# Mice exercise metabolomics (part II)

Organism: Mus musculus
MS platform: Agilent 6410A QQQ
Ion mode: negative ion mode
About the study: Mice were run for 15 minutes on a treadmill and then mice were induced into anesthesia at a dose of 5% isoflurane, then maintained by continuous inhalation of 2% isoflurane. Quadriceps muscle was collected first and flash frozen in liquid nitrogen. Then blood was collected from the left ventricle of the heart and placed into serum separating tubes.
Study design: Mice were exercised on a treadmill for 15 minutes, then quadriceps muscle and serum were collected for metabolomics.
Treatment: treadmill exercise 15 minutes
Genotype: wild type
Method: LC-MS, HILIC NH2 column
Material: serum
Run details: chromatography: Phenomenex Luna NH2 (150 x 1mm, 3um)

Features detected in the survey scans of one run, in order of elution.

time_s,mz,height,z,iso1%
371,910.466,1.2e3,-,-
372,242.079,1.0e3,-,-
373,852.486,1.4e3,-,-
374,816.573,3.7e3,1,49
374,131.055,1.7e3,-,-
374,694.958,9.2e2,-,-
375,870.499,9.7e2,1,59
376,121.031,1.1e3,-,-
376,425.071,9.8e2,-,-
376,271.083,9.3e2,-,-
376,207.012,9.1e2,-,-
377,645.302,1.9e3,-,-
377,188.017,9.2e2,-,-
377,425.078,8.6e2,-,-
379,82.955,2.0e3,-,-
379,130.993,1.7e3,-,-
379,802.563,1.3e3,1,41
379,794.948,8.5e2,-,-
380,772.547,2.5e3,1,44
380,84.952,9.2e2,-,-
381,828.484,2.2e3,1,58
381,864.461,1.7e3,1,57
381,131.057,1.7e3,-,-
381,280.984,1.2e3,-,-
382,818.539,9.7e2,-,-
383,126.905,1.9e3,-,-
383,159.104,1.4e3,-,-
383,157.085,8.2e2,-,-
384,847.508,1.8e3,-,-
385,287.224,1.6e3,-,-
385,128.036,1.2e3,-,-
385,701.511,1.0e3,1,51
385,770.535,9.9e2,1,43
387,846.510,2.9e3,-,-
387,844.494,1.4e3,1,54
387,622.303,1.2e3,1,33
387,235.182,1.2e3,-,-
388,804.487,1.2e3,1,53
389,274.053,1.2e3,-,-
390,644.959,8.7e2,-,-
390,215.034,8.6e2,-,-
391,774.531,3.8e3,1,50
391,403.234,3.0e3,1,34
391,197.808,2.3e3,-,-
391,330.084,9.0e2,-,-
392,171.138,2.6e3,-,-
392,744.520,1.5e3,-,-
392,339.035,1.5e3,-,-
393,597.304,2.8e3,1,35
393,331.247,1.4e3,-,-
393,772.529,1.1e3,-,-
393,141.092,9.6e2,-,-
393,870.521,9.0e2,-,-
394,327.219,1.6e3,-,-
394,594.958,9.9e2,-,-
394,365.209,9.7e2,-,-
394,894.498,9.2e2,-,-
394,868.501,9.0e2,1,51
394,363.195,8.8e2,-,-
395,133.993,1.9e3,-,-
395,110.977,1.6e3,-,-
395,847.522,1.3e3,-,-
397,452.138,1.9e3,-,-
397,265.150,9.2e2,-,-
397,330.981,9.1e2,-,-
397,413.153,8.3e2,-,-
398,488.113,1.9e3,1,23
398,263.055,1.5e3,1,23
398,230.987,1.3e3,-,-
398,256.235,1.2e3,-,-
398,326.028,1.1e3,-,-
398,343.203,1.1e3,-,-
399,439.213,9.8e2,-,-
400,758.499,3.9e3,1,42
400,595.290,2.4e3,1,29
400,844.512,1.2e3,1,62
400,840.539,9.0e2,-,-
400,439.207,8.3e2,-,-
401,571.289,3.7e3,1,36
401,1195.731,2.4e3,1,62
401,154.948,1.7e3,-,-
401,663.322,1.1e3,-,-
402,208.071,2.0e3,-,-
402,244.048,1.1e3,-,-
403,820.514,4.0e3,1,59
404,345.090,1.4e3,-,-
405,261.058,3.7e3,1,23
405,210.933,1.3e3,-,-
405,341.108,8.3e2,-,-
406,802.560,2.5e3,1,47
406,270.209,2.5e3,-,-
406,137.026,9.8e2,-,-
407,208.936,2.2e3,-,-
407,176.046,2.2e3,-,-
407,734.498,1.6e3,1,47
407,337.125,1.6e3,1,22
407,230.988,1.4e3,-,-
408,146.089,1.1e3,-,-
408,232.924,9.7e2,-,-
409,389.216,1.9e3,-,-
409,253.050,1.2e3,-,-
409,327.030,1.1e3,-,-
409,503.254,8.4e2,-,-
410,329.209,1.6e3,-,-
410,256.238,1.5e3,-,-
410,199.170,1.2e3,-,-
410,177.043,1.2e3,-,-
410,341.112,1.2e3,-,-
411,303.136,2.1e3,-,-
411,180.991,1.2e3,-,-
411,1167.697,8.6e2,1,70
412,389.220,1.5e3,-,-
414,209.070,1.2e3,-,-
415,159.105,1.8e3,-,-
415,372.121,8.9e2,-,-
416,187.099,1.7e3,-,-
416,210.011,1.2e3,-,-
417,330.072,3.8e3,-,-
417,566.160,1.8e3,-,-
418,185.119,1.0e3,-,-
419,315.177,2.0e3,-,-
419,119.948,9.1e2,-,-
419,383.122,8.2e2,-,-
420,193.055,3.0e3,-,-
420,205.108,9.1e2,-,-
420,211.065,8.1e2,-,-
421,195.811,1.7e3,-,-
421,157.088,1.5e3,-,-
422,155.004,1.2e3,-,-
422,185.155,8.1e2,-,-
423,325.030,2.5e3,-,-
423,209.073,8.6e2,-,-
424,269.080,1.6e3,-,-
424,329.227,9.6e2,-,-
425,208.074,1.8e3,-,-
425,256.235,1.6e3,-,-
425,359.070,1.4e3,-,-
425,256.190,1.2e3,-,-
427,357.073,2.6e3,-,-
427,199.981,1.4e3,-,-
429,271.088,1.2e3,-,-
429,209.069,8.7e2,-,-
429,410.155,8.7e2,-,-
430,380.976,9.8e2,-,-
430,136.894,9.1e2,-,-
431,327.030,1.2e3,-,-
432,325.027,2.6e3,1,36
432,375.201,1.2e3,-,-
432,341.023,9.3e2,-,-
433,330.078,1.5e3,-,-
433,138.023,8.6e2,-,-
434,172.100,2.5e3,-,-
435,339.037,1.2e3,-,-
435,366.014,8.8e2,-,-
435,306.053,8.7e2,-,-
436,417.074,1.5e3,-,-
436,199.806,1.1e3,-,-
437,744.953,8.4e2,-,-
438,304.055,1.8e3,-,-
440,177.041,1.2e3,-,-
441,271.084,1.4e3,-,-
442,131.072,2.2e3,-,-
442,484.120,1.3e3,-,-
442,286.910,1.1e3,-,-
443,131.070,2.0e3,-,-
443,194.907,1.2e3,-,-
443,201.149,8.7e2,-,-
445,160.841,8.8e2,-,-
446,274.177,1.4e3,-,-
447,172.958,2.9e3,-,-
447,171.134,2.6e3,1,17
447,176.045,2.0e3,-,-
447,327.022,9.0e2,-,-
448,194.904,1.7e3,-,-
448,154.946,1.6e3,-,-
448,482.119,1.3e3,-,-
448,341.028,1.0e3,-,-
449,329.233,2.3e3,-,-
449,268.077,1.9e3,-,-
449,232.925,1.5e3,-,-
449,365.207,9.4e2,-,-
450,377.084,9.6e2,-,-
451,258.920,8.9e2,-,-
451,279.151,8.1e2,-,-
452,597.097,1.5e3,-,-
452,383.122,1.2e3,-,-
452,262.064,1.1e3,-,-
452,203.099,8.8e2,-,-
453,982.019,2.5e3,-,-
453,280.148,1.8e3,-,-
453,390.160,1.1e3,-,-
454,254.001,9.8e2,-,-
454,271.089,9.1e2,-,-
454,241.214,8.9e2,-,-
455,238.025,2.5e3,-,-
455,202.049,9.6e2,-,-
455,159.077,9.3e2,-,-
455,240.021,9.1e2,-,-
456,274.176,1.7e3,-,-
456,188.104,1.6e3,-,-
456,210.932,1.5e3,-,-
456,194.055,9.3e2,-,-
457,347.090,1.2e3,-,-
457,288.067,1.2e3,-,-
457,514.283,1.1e3,1,48
457,265.145,9.5e2,-,-
457,209.068,8.3e2,-,-
458,163.040,1.8e3,-,-
458,194.907,1.3e3,-,-
458,276.052,1.2e3,-,-
459,208.934,3.3e3,-,-
459,193.055,2.4e3,-,-
459,599.095,1.3e3,-,-
459,280.984,1.0e3,-,-
459,199.169,9.6e2,-,-
460,189.108,2.0e3,-,-
460,345.089,1.8e3,-,-
460,236.094,1.6e3,-,-
460,203.104,1.3e3,-,-
460,140.986,9.8e2,-,-
460,159.080,9.8e2,-,-
461,274.052,2.4e3,1,21
461,329.093,1.7e3,-,-
461,227.201,1.5e3,-,-
461,148.039,1.2e3,-,-
461,215.128,1.1e3,-,-
461,388.134,9.5e2,-,-
461,694.956,8.4e2,-,-
462,222.027,1.2e3,-,-
462,327.016,1.0e3,-,-
462,304.059,8.1e2,-,-
463,325.020,2.1e3,-,-
463,232.925,1.2e3,-,-
463,205.109,9.6e2,-,-
464,339.034,1.8e3,-,-
464,230.986,1.1e3,-,-
464,341.107,9.0e2,-,-
465,192.066,3.3e3,-,-
465,215.131,9.6e2,-,-
466,182.049,3.4e3,-,-
466,795.478,3.3e3,-,-
466,243.124,3.2e3,-,-
466,203.107,1.1e3,-,-
466,243.174,1.0e3,-,-
466,434.128,1.0e3,-,-
467,202.109,2.1e3,-,-
467,307.063,8.8e2,-,-
467,280.988,8.3e2,-,-
467,594.963,8.2e2,-,-
468,183.963,1.8e3,-,-
468,199.805,9.7e2,-,-
469,263.057,1.8e3,-,-
469,418.001,1.7e3,-,-
469,417.074,1.3e3,-,-
469,330.978,1.2e3,-,-
469,241.217,8.8e2,-,-
470,795.980,3.4e3,2,89
470,543.014,1.8e3,-,-
470,433.974,1.2e3,-,-
470,121.030,9.4e2,-,-
470,328.963,8.4e2,-,-
471,558.989,1.5e3,-,-
471,775.173,1.0e3,-,-
472,796.986,2.0e3,2,57
472,336.079,1.3e3,-,-
472,136.891,1.0e3,-,-
472,286.101,8.4e2,-,-
473,396.019,1.6e3,-,-
473,793.044,1.2e3,-,-
473,127.008,1.1e3,-,-
473,705.990,8.4e2,-,-
473,161.043,8.2e2,-,-
474,809.014,9.3e2,-,-
475,662.022,1.6e3,-,-
475,539.007,1.2e3,-,-
475,185.082,1.1e3,-,-
476,537.007,3.8e3,-,-
476,648.045,1.4e3,-,-
476,647.050,1.1e3,-,-
476,280.983,1.0e3,-,-
476,783.472,9.3e2,2,70
477,787.033,2.9e3,1,25
477,918.056,9.5e2,-,-
477,753.178,9.4e2,-,-
478,630.175,1.9e3,-,-
478,914.049,1.1e3,-,-
478,774.055,8.7e2,1,67
479,197.809,1.6e3,-,-
479,136.894,9.2e2,-,-
479,938.596,8.5e2,-,-
479,1164.078,8.1e2,-,-
480,899.076,1.0e3,-,-
480,1129.122,9.8e2,-,-
481,784.485,2.0e3,2,89
482,1023.090,2.7e3,1,32
482,1135.115,2.2e3,-,-
482,1022.093,1.8e3,-,-
482,1137.113,1.3e3,-,-
482,1149.107,9.1e2,1,75
483,1074.107,9.3e2,-,-
485,1197.621,2.6e3,2,76
485,785.997,1.5e3,-,-
485,228.163,1.5e3,-,-
486,1135.615,1.6e3,1,93
486,118.056,1.1e3,-,-
486,1074.606,9.7e2,-,-
487,1143.099,8.7e2,-,-
488,1199.121,1.8e3,-,-
488,754.087,1.3e3,-,-
488,1144.100,1.0e3,-,-
489,81.954,1.0e3,-,-
490,1072.607,1.5e3,2,68
490,253.021,1.1e3,-,-
491,758.469,2.5e3,2,100
491,252.024,1.6e3,-,-
492,1129.125,2.4e3,1,50
492,375.038,2.2e3,-,-
492,1190.634,2.0e3,-,-
492,1128.621,1.0e3,-,-
493,1064.617,3.7e3,1,30
493,1000.607,2.4e3,1,58
493,1005.104,1.0e3,-,-
493,786.498,8.8e2,-,-
494,880.076,1.6e3,-,-
494,106.982,1.3e3,-,-
495,1191.132,9.1e2,-,-
496,746.469,2.2e3,-,-
496,745.460,8.1e2,2,91
497,875.593,3.5e3,-,-
497,376.034,3.2e3,-,-
497,1136.608,1.2e3,-,-
497,755.067,8.4e2,-,-
498,503.046,4.0e3,-,-
498,999.608,3.6e3,-,-
499,1190.132,3.1e3,-,-
499,628.061,2.7e3,-,-
499,121.031,1.8e3,-,-
499,253.019,1.3e3,-,-
499,1001.618,8.9e2,-,-
500,121.028,1.7e3,-,-
500,774.499,1.4e3,-,-
500,128.006,1.2e3,-,-
501,754.079,1.5e3,-,-
501,997.014,1.3e3,-,-
501,733.965,9.0e2,-,-
502,746.970,1.7e3,-,-
502,190.054,1.6e3,-,-
503,775.012,9.7e2,-,-
504,733.457,8.1e2,-,-
505,1136.114,2.3e3,-,-
506,119.976,1.5e3,-,-
506,1136.615,1.3e3,-,-
506,227.202,1.2e3,-,-
507,1003.209,2.2e3,-,-
507,122.976,8.2e2,-,-
508,1037.065,1.7e3,1,32
509,774.010,1.6e3,-,-
509,1073.606,1.4e3,-,-
509,214.144,1.3e3,-,-
510,772.058,2.5e3,-,-
510,1162.081,1.3e3,1,44
511,171.136,1.4e3,-,-
511,1004.216,8.8e2,-,-
512,773.041,3.8e3,-,-
512,897.079,2.3e3,-,-
512,1148.104,2.3e3,-,-
512,168.015,8.8e2,-,-
513,375.041,1.3e3,-,-
514,898.073,3.2e3,-,-
514,912.050,2.3e3,-,-
515,299.104,2.1e3,-,-
515,789.033,1.3e3,1,28
515,280.984,1.2e3,-,-
516,763.001,1.9e3,-,-
516,74.024,1.3e3,-,-
516,1043.075,1.0e3,-,-
517,539.137,1.9e3,1,36
517,662.021,1.4e3,-,-
517,288.972,1.0e3,-,-
518,721.460,2.5e3,2,67
518,272.006,1.9e3,-,-
519,539.005,1.2e3,-,-
520,273.001,2.9e3,-,-
520,541.139,9.0e2,-,-
521,722.468,3.0e3,-,-
521,648.044,1.5e3,-,-
521,918.058,1.0e3,-,-
521,129.090,8.7e2,-,-
522,793.044,1.3e3,1,38
522,558.988,1.1e3,-,-
522,647.051,9.2e2,-,-
523,751.497,1.3e3,-,-
523,763.505,1.3e3,-,-
524,543.014,1.7e3,-,-
524,330.978,8.6e2,-,-
525,130.993,1.3e3,-,-
525,199.804,9.9e2,-,-
525,709.963,9.3e2,-,-
525,199.170,8.9e2,-,-
526,722.972,2.5e3,-,-
